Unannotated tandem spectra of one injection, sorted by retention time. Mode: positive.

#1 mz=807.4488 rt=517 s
82.0269 | 6; 115.0816 | 6; 115.1115 | 5; 184.0779 | 6; 289.2408 | 5; 327.1378 | 5; 329.1977 | 6; 331.0358 | 7; 398.3069 | 6; 563.3280 | 5; 576.3677 | 5; 639.4412 | 6; 646.9615 | 7; 650.3902 | 5; 687.5051 | 20; 688.0928 | 5; 707.5235 | 9; 722.5153 | 6; 803.5610 | 8; 805.5331 | 10; 805.5981 | 6; 807.4514 | 100

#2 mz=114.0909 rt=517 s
112.4583 | 25; 114.0923 | 100

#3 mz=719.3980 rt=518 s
137.1076 | 6; 157.1227 | 6; 173.1221 | 7; 173.1588 | 5; 175.1323 | 8; 233.1759 | 7; 239.0952 | 7; 367.2715 | 7; 433.9796 | 5; 437.3049 | 5; 447.2922 | 9; 468.3074 | 9; 525.3439 | 6; 554.3738 | 6; 563.3854 | 7; 599.4449 | 14; 612.9188 | 8; 662.1033 | 7; 671.4695 | 6; 717.4981 | 6; 717.5526 | 10; 719.3995 | 100

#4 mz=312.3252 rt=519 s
164.1107 | 28; 174.0718 | 16; 199.0105 | 19; 252.1303 | 32; 270.2803 | 17; 279.1624 | 7; 295.2561 | 19; 312.3243 | 100

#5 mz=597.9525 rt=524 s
81.0324 | 18; 101.0990 | 16; 105.0656 | 15; 115.1125 | 84; 117.0927 | 41; 159.1347 | 21; 173.1158 | 19; 173.1529 | 100; 175.1321 | 39; 214.1594 | 15; 231.1941 | 18; 232.1862 | 15; 233.1749 | 23; 243.1769 | 27; 250.2019 | 20; 254.1327 | 15; 289.2386 | 14; 313.2829 | 14; 359.2624 | 26; 365.2993 | 17; 407.3014 | 18; 429.2789 | 15

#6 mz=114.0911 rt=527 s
111.5142 | 20; 114.0917 | 100

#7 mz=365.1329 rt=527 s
133.0779 | 19; 199.0978 | 12; 231.1559 | 16; 244.0973 | 15; 282.2054 | 18; 307.1521 | 12; 326.3350 | 15; 365.1356 | 100

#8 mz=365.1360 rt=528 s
111.1211 | 10; 187.0290 | 12; 190.8998 | 11; 251.1855 | 28; 287.7824 | 22; 311.7478 | 22; 317.2182 | 21; 321.1246 | 12; 323.0224 | 16; 326.0467 | 9; 346.1761 | 24; 346.3540 | 19; 347.1810 | 13; 348.1985 | 12; 348.3508 | 24; 349.2137 | 19; 361.8601 | 10; 363.2973 | 19; 365.1382 | 100

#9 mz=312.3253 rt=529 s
108.0897 | 11; 125.0650 | 13; 127.1133 | 17; 149.0608 | 8; 161.0963 | 17; 162.9061 | 7; 211.1785 | 12; 213.1045 | 12; 241.0913 | 19; 245.8424 | 12; 252.8706 | 18; 267.1494 | 17; 268.2606 | 9; 268.3095 | 13; 294.3054 | 10; 295.3106 | 11; 300.8254 | 6; 312.3257 | 100

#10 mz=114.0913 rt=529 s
114.0915 | 100; 114.1901 | 8

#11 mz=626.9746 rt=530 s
81.0304 | 11; 99.0788 | 15; 101.0966 | 16; 115.0758 | 11; 115.1126 | 54; 116.1171 | 10; 117.0915 | 27; 173.1547 | 100; 174.1586 | 10; 175.1331 | 20; 191.1662 | 15; 214.1561 | 11; 231.1943 | 13; 233.1754 | 23; 234.1760 | 9; 243.1780 | 10; 272.1959 | 10; 290.2436 | 8; 291.2155 | 16; 347.2725 | 10; 365.2974 | 9; 561.3987 | 9

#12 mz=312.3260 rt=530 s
109.1024 | 17; 169.0013 | 16; 215.1209 | 12; 250.0977 | 18; 267.1461 | 14; 271.1582 | 11; 294.3121 | 12; 310.3112 | 9; 312.3260 | 100

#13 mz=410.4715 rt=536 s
119.0851 | 15; 188.0764 | 7; 193.1241 | 10; 217.0796 | 20; 225.1040 | 20; 267.2668 | 13; 331.1804 | 15; 361.0993 | 12; 391.3973 | 15; 393.3500 | 13; 394.4052 | 13; 395.3550 | 11; 407.2390 | 15; 410.4733 | 100

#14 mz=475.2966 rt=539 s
145.0975 | 18; 168.9185 | 14; 171.1465 | 11; 251.0476 | 69; 252.0518 | 17; 253.0511 | 16; 267.1624 | 13; 305.9521 | 13; 307.1097 | 81; 308.1138 | 13; 335.3172 | 12; 363.1706 | 87; 364.1782 | 19; 414.3018 | 14; 419.1477 | 14; 419.2347 | 100; 419.2863 | 12; 420.2338 | 34; 458.2465 | 16; 459.3384 | 14; 473.3006 | 39; 475.2948 | 65

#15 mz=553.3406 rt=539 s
115.0749 | 14; 173.1532 | 12; 196.1272 | 11; 218.0370 | 15; 231.2039 | 11; 263.2383 | 12; 268.3029 | 11; 387.2592 | 11; 441.2008 | 13; 441.2314 | 17; 442.2235 | 12; 467.5095 | 12; 497.2789 | 100; 498.2801 | 58; 499.2930 | 17; 515.3021 | 20; 549.8337 | 15; 550.5297 | 12; 550.6287 | 34; 550.9877 | 13; 551.5750 | 11; 551.6296 | 43

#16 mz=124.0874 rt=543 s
83.0599 | 3; 124.0876 | 100

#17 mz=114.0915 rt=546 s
77.1138 | 22; 84.5695 | 5; 114.0932 | 100

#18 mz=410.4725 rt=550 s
86.0061 | 12; 109.1007 | 8; 177.1219 | 15; 198.0459 | 17; 223.0953 | 15; 229.1835 | 16; 231.7987 | 8; 233.7615 | 4; 242.2903 | 12; 271.2445 | 15; 279.1732 | 21; 294.2347 | 12; 326.3033 | 8; 338.3557 | 18; 363.3404 | 14; 380.4290 | 10; 393.3076 | 24; 408.3380 | 20; 408.4346 | 11; 408.4628 | 13; 408.9379 | 7; 410.4745 | 100

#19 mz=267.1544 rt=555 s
115.9654 | 19; 207.2122 | 17; 249.1487 | 25; 251.2360 | 18; 267.1549 | 100

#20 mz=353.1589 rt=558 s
101.0608 | 18; 181.0855 | 13; 208.9390 | 28; 291.2084 | 13; 310.3082 | 26; 351.1781 | 16; 351.2176 | 23; 353.1570 | 100

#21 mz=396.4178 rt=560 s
226.7447 | 20; 226.9547 | 22; 228.2376 | 10; 231.0714 | 23; 249.3117 | 23; 263.8986 | 15; 284.2905 | 23; 322.0218 | 21; 352.3626 | 13; 353.8033 | 17; 360.2679 | 20; 378.2565 | 18; 381.2370 | 11; 396.4181 | 100

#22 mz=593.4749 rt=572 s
154.0594 | 22; 220.9518 | 17; 235.0563 | 21; 277.1393 | 23; 282.2535 | 22; 283.2093 | 16; 287.9544 | 15; 303.1750 | 15; 305.2417 | 18; 327.0829 | 17; 337.0989 | 18; 367.2400 | 17; 376.1473 | 18; 437.2158 | 15; 466.9754 | 13; 517.3642 | 22; 590.0872 | 17; 590.4281 | 23; 590.5313 | 15; 591.4957 | 14; 591.5393 | 18; 593.4728 | 100

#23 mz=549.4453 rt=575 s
101.0689 | 11; 105.0331 | 13; 242.8947 | 10; 247.9268 | 7; 257.2123 | 9; 273.1892 | 13; 282.2457 | 14; 298.3373 | 9; 337.0999 | 7; 380.3662 | 11; 436.3685 | 13; 517.5061 | 8; 535.5418 | 7; 537.0062 | 9; 539.8317 | 10; 546.4836 | 13; 546.6083 | 23; 546.8551 | 7; 547.3529 | 9; 547.4324 | 20; 547.6098 | 8; 549.4500 | 100

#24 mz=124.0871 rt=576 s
113.7908 | 7; 124.0884 | 100

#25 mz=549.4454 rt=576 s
126.1210 | 8; 130.1516 | 6; 163.0999 | 10; 173.1198 | 14; 182.0976 | 8; 189.0230 | 14; 235.2130 | 8; 282.2461 | 12; 284.2470 | 8; 286.3156 | 7; 298.3618 | 13; 320.2234 | 10; 450.9745 | 12; 496.3800 | 9; 523.9736 | 12; 528.0202 | 7; 537.5076 | 8; 538.2604 | 7; 546.3437 | 10; 547.2657 | 10; 547.4396 | 32; 549.4519 | 100

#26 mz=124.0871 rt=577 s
123.0934 | 19; 123.8589 | 5; 123.9583 | 5; 124.0384 | 7; 124.0882 | 100; 124.1217 | 7

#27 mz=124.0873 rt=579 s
107.0592 | 7; 124.0884 | 100

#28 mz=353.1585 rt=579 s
87.0433 | 30; 175.1351 | 19; 267.1206 | 13; 307.2464 | 11; 309.1167 | 16; 337.2058 | 15; 351.2124 | 24; 353.1587 | 100

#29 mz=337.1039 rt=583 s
101.0686 | 9; 133.1007 | 8; 176.0927 | 5; 219.1353 | 10; 293.1721 | 4; 316.1302 | 7; 335.1823 | 15; 337.1059 | 100

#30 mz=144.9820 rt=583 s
121.8785 | 21; 121.9670 | 32; 122.9537 | 26; 131.9658 | 20; 144.9841 | 100

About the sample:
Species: Homo sapiens
Mass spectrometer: maXis
Preparation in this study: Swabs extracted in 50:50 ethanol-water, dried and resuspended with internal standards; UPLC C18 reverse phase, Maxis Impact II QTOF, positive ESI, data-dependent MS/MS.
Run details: method: reverse phase C18, positive ESI, Maxis Impact II; clinical group: healthy; time: Week 9; material: skin swab, armpit
Study: Lululemon clothes study
